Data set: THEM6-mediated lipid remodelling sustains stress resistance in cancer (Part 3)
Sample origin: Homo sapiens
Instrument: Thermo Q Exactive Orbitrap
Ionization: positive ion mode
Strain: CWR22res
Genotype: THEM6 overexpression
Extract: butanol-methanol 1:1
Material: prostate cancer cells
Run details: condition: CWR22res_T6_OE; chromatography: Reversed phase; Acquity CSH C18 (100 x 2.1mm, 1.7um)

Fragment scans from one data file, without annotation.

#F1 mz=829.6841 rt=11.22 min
major, over 50%:
184.073
minor, up to 15%:
66.053 77.040 168.049 185.076 344.971 829.680

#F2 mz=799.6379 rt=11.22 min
major, over 50%:
740.553 799.629
moderate, 15 to 50%:
86.096 594.593 698.484 744.490

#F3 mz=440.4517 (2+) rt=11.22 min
major, over 50%:
440.449
minor, up to 15%:
63.871 85.849 121.878 162.702 164.274 167.543 268.299 326.304 333.055 341.351 346.038 658.539 797.316

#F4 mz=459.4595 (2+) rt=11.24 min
major, over 50%:
459.459
moderate, 15 to 50%:
91.295 262.908 341.348 342.356 714.110
minor, up to 15%:
126.561 128.908 143.582 157.357 265.044 376.337 498.459 558.531

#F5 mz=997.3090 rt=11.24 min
major, over 50%:
355.070 356.069 682.997
moderate, 15 to 50%:
88.982 220.767 325.276 507.281 668.459

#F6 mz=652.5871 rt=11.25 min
major, over 50%:
339.288 353.305 617.542
moderate, 15 to 50%:
60.910 100.032 261.878 286.291 530.560

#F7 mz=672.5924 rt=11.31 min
major, over 50%:
71.086 118.111 161.853 262.126 293.224 510.770

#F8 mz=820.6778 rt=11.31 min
major, over 50%:
184.073
minor, up to 15%:
59.954 69.963 87.936 89.897 562.899 580.528

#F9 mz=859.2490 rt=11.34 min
major, over 50%:
126.953 192.894 324.666 592.062

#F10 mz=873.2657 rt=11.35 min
major, over 50%:
62.031 352.383 377.078 433.052 473.239 555.542

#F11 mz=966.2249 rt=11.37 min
major, over 50%:
90.219 102.769 106.356 137.488 155.890 208.505 447.544

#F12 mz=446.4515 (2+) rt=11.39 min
major, over 50%:
446.450
moderate, 15 to 50%:
338.304
minor, up to 15%:
210.245 268.298 311.534 341.350 406.018 437.438 437.945 618.475 629.302 670.792 828.318 853.196
